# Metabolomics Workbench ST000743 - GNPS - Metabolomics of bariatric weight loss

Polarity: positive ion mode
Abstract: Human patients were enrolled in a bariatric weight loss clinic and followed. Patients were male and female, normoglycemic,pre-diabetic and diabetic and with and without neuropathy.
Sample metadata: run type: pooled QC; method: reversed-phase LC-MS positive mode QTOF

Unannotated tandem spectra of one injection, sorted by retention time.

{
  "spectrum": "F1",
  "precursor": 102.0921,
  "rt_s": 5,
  "msms": [[60.045, 100], [60.081, 13], [102.089, 89]]
}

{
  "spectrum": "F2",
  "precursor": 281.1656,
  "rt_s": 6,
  "msms": [[149.023, 51], [150.026, 84], [151.028, 100], [205.085, 4], [206.088, 8], [207.092, 22], [281.165, 29]]
}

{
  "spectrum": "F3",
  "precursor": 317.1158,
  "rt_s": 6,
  "msms": [[98.975, 5], [128.957, 3], [196.954, 2], [214.947, 2], [256.888, 3], [256.964, 47], [257.997, 2], [274.982, 3], [282.250, 6], [300.253, 5], [300.305, 2], [317.113, 100]]
}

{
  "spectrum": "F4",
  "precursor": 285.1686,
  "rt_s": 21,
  "msms": [[71.036, 25], [73.033, 7], [88.062, 23], [90.059, 5], [105.087, 8], [142.082, 8], [155.027, 9], [177.037, 63], [179.034, 100], [201.116, 7], [225.095, 9], [228.081, 4], [229.094, 4], [239.108, 5], [243.106, 10], [249.101, 4], [267.108, 14], [267.184, 6]]
}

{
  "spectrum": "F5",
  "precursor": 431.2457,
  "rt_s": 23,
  "msms": [[136.940, 85], [234.916, 100], [332.894, 92], [431.240, 7]]
}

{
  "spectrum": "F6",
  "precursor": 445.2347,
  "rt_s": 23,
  "msms": [[112.897, 32], [114.893, 44], [116.890, 40], [136.940, 33], [166.952, 86], [207.090, 26], [218.944, 21], [234.918, 14], [262.750, 10], [264.935, 14], [270.833, 13], [280.897, 49], [281.001, 11], [294.872, 33], [316.924, 18], [346.857, 22], [346.933, 92], [347.013, 22], [347.055, 17], [347.116, 35], [362.903, 11], [362.948, 15], [362.971, 24], [384.977, 21], [406.965, 26], [408.951, 24], [409.055, 24], [445.235, 100]]
}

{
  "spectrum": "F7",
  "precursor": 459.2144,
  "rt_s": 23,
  "msms": [[112.895, 15], [114.893, 56], [136.939, 16], [138.940, 5], [212.970, 5], [218.944, 5], [278.898, 25], [278.954, 4], [292.877, 6], [294.874, 100], [294.931, 5], [300.945, 5], [360.950, 6], [376.933, 14], [376.980, 4]]
}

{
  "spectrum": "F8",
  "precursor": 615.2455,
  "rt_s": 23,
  "msms": [[112.896, 12], [114.892, 7], [136.940, 12], [138.938, 8], [218.941, 6], [220.945, 8], [234.918, 9], [236.915, 16], [270.828, 9], [292.874, 25], [294.873, 14], [300.947, 5], [315.131, 14], [316.921, 7], [318.921, 20], [320.918, 8], [334.895, 10], [336.904, 8], [416.896, 13], [418.894, 9], [516.673, 5], [516.863, 16], [516.888, 9], [516.941, 5], [532.802, 7], [532.831, 7], [597.237, 28], [615.248, 100]]
}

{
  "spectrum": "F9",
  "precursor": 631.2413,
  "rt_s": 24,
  "msms": [[112.896, 45], [114.895, 20], [136.939, 36], [138.939, 23], [234.915, 38], [236.914, 23], [270.833, 28], [284.969, 17], [286.974, 20], [292.876, 71], [294.874, 66], [299.138, 79], [302.945, 20], [315.096, 21], [316.921, 29], [332.896, 30], [334.893, 25], [353.098, 19], [368.914, 18], [450.809, 51], [456.885, 18], [466.788, 17], [466.955, 43], [513.202, 20], [532.809, 36], [532.844, 49], [548.948, 18], [631.241, 100]]
}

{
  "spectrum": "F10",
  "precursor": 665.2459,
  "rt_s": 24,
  "msms": [[112.896, 11], [136.939, 19], [218.942, 12], [220.941, 8], [234.914, 12], [236.914, 7], [292.876, 24], [294.870, 14], [300.951, 8], [302.944, 6], [308.849, 7], [310.852, 11], [315.135, 9], [316.920, 18], [318.918, 9], [332.890, 13], [468.783, 8], [482.929, 13], [529.205, 6], [564.917, 9], [566.761, 22], [566.885, 6], [566.923, 19], [567.304, 14], [587.216, 10], [605.241, 25], [647.219, 7], [665.252, 100]]
}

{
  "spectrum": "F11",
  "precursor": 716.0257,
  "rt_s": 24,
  "msms": [[112.893, 37], [136.940, 69], [218.944, 42], [234.916, 74], [236.917, 27], [268.830, 26], [270.829, 31], [276.896, 28], [286.807, 35], [292.874, 100], [294.873, 72], [308.851, 62], [310.849, 39], [316.924, 76], [332.898, 67], [334.888, 28], [398.920, 23], [459.891, 23], [464.792, 24], [474.866, 25], [519.850, 41], [540.707, 24], [548.787, 25], [562.781, 23], [580.730, 33], [582.720, 25], [588.809, 25], [617.822, 72]]
}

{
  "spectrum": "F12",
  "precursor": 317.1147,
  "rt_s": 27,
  "msms": [[136.940, 100], [218.944, 49], [234.917, 22], [299.141, 5], [317.115, 43]]
}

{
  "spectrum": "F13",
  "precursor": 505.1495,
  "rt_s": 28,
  "msms": [[112.897, 8], [114.895, 2], [136.940, 7], [176.873, 3], [210.874, 5], [234.916, 7], [267.075, 5], [283.048, 9], [294.875, 2], [308.850, 18], [323.116, 2], [332.894, 8], [341.056, 3], [378.948, 2], [406.829, 7], [406.940, 3], [406.956, 2], [407.033, 4], [407.122, 3], [407.181, 7], [423.005, 7], [423.165, 2], [430.912, 2], [430.932, 2], [444.914, 21], [445.053, 6], [456.248, 2], [505.156, 100]]
}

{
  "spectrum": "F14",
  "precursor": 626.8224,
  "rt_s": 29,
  "msms": [[136.939, 22], [176.877, 13], [234.916, 42], [267.078, 14], [272.828, 10], [283.048, 100], [285.047, 8], [294.878, 8], [296.869, 10], [332.813, 8], [332.891, 52], [348.916, 7], [365.052, 8], [392.908, 10], [430.880, 17], [447.042, 21], [447.066, 25], [447.093, 14], [463.028, 49], [468.685, 15], [484.929, 12], [528.742, 9], [528.857, 40], [529.046, 11], [529.138, 16], [544.884, 8], [566.678, 17], [582.907, 13]]
}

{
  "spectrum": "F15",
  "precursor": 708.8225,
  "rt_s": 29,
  "msms": [[136.939, 9], [176.873, 15], [234.917, 29], [267.075, 9], [283.050, 51], [316.918, 21], [323.124, 15], [332.812, 11], [332.897, 27], [414.895, 30], [425.136, 100], [426.141, 10], [438.979, 15], [447.059, 19], [453.161, 12], [463.027, 17], [512.873, 39], [512.906, 13], [610.784, 11], [610.861, 72], [610.906, 18], [611.055, 12], [611.152, 10], [648.696, 11], [649.066, 11], [664.749, 9], [664.896, 10], [708.821, 34]]
}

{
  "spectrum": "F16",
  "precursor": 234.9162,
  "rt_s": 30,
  "msms": [[136.941, 100], [234.919, 26]]
}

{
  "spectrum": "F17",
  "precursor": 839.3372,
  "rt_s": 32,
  "msms": [[425.136, 53], [453.166, 100], [839.340, 13]]
}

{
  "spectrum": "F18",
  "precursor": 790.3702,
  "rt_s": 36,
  "msms": [[105.070, 4], [267.121, 9], [374.155, 6], [375.153, 7], [387.181, 100], [404.205, 60], [414.215, 37], [415.216, 36], [453.178, 5], [454.171, 4], [790.381, 38]]
}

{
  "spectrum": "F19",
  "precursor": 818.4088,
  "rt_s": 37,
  "msms": [[119.086, 9], [281.139, 5], [387.180, 29], [404.206, 20], [415.211, 100], [432.237, 60], [818.409, 37]]
}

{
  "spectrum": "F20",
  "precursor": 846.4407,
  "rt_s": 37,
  "msms": [[119.086, 12], [281.138, 9], [415.210, 100], [432.237, 53], [846.438, 24]]
}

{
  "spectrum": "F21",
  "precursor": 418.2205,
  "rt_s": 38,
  "msms": [[91.057, 1], [119.047, 1], [119.086, 27], [120.090, 28], [121.092, 8], [135.083, 2], [136.084, 3], [137.085, 2], [229.144, 2], [281.110, 1], [283.158, 2], [383.153, 1], [383.176, 2], [383.311, 2], [401.217, 20], [418.220, 100]]
}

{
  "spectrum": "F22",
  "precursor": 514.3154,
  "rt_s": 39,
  "msms": [[83.087, 1], [99.094, 1], [100.113, 12], [119.086, 5], [124.993, 1], [133.094, 1], [135.079, 1], [159.136, 1], [185.010, 1], [233.051, 1], [259.070, 1], [260.068, 1], [281.138, 1], [320.090, 1], [415.212, 10], [416.197, 1], [454.168, 7], [456.183, 1], [461.357, 1], [479.280, 1], [479.320, 1], [479.343, 1], [497.334, 1], [497.372, 2], [514.318, 100]]
}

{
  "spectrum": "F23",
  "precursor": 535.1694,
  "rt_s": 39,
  "msms": [[437.194, 5], [453.168, 100], [535.165, 14]]
}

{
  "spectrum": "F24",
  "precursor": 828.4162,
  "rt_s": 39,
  "msms": [[414.216, 100], [828.421, 11]]
}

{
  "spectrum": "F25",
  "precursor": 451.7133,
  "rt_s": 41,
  "msms": [[191.134, 17], [201.161, 18], [291.200, 11], [291.234, 16], [354.053, 24], [354.086, 18], [387.330, 18], [388.321, 19], [391.307, 25], [397.306, 6], [398.310, 25], [398.328, 6], [399.303, 19], [405.336, 25], [415.301, 26], [415.321, 75], [416.318, 95], [433.333, 100], [434.309, 7], [434.331, 26], [434.353, 20], [435.298, 30], [435.314, 7]]
}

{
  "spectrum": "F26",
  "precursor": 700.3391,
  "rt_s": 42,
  "msms": [[201.050, 4], [286.142, 100], [286.274, 17], [415.212, 6], [700.348, 13]]
}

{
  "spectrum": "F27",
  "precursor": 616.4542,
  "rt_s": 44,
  "msms": [[59.052, 1], [89.061, 1], [101.097, 1], [103.079, 1], [115.115, 1], [133.086, 1], [145.123, 1], [159.139, 2], [189.151, 1], [191.130, 1], [202.216, 1], [203.163, 1], [217.179, 1], [249.167, 1], [337.104, 1], [338.111, 1], [346.019, 1], [415.214, 1], [415.253, 2], [453.164, 1], [454.168, 1], [498.153, 1], [556.133, 2], [557.166, 5], [581.414, 1], [599.436, 7], [607.931, 1], [616.456, 100]]
}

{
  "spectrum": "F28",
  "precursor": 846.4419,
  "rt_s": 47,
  "msms": [[119.086, 9], [281.139, 7], [415.212, 100], [432.239, 31], [846.442, 18]]
}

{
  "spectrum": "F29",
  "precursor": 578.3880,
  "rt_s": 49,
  "msms": [[229.143, 4], [287.184, 8], [315.216, 12], [457.283, 6], [485.308, 17], [543.352, 100], [578.385, 56]]
}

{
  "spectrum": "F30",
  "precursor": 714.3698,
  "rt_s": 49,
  "msms": [[299.156, 46], [300.159, 29], [300.179, 6], [415.222, 10], [435.159, 8], [436.154, 12], [438.189, 9], [454.165, 9], [610.125, 10], [610.153, 26], [634.462, 9], [654.136, 100], [672.135, 25]]
}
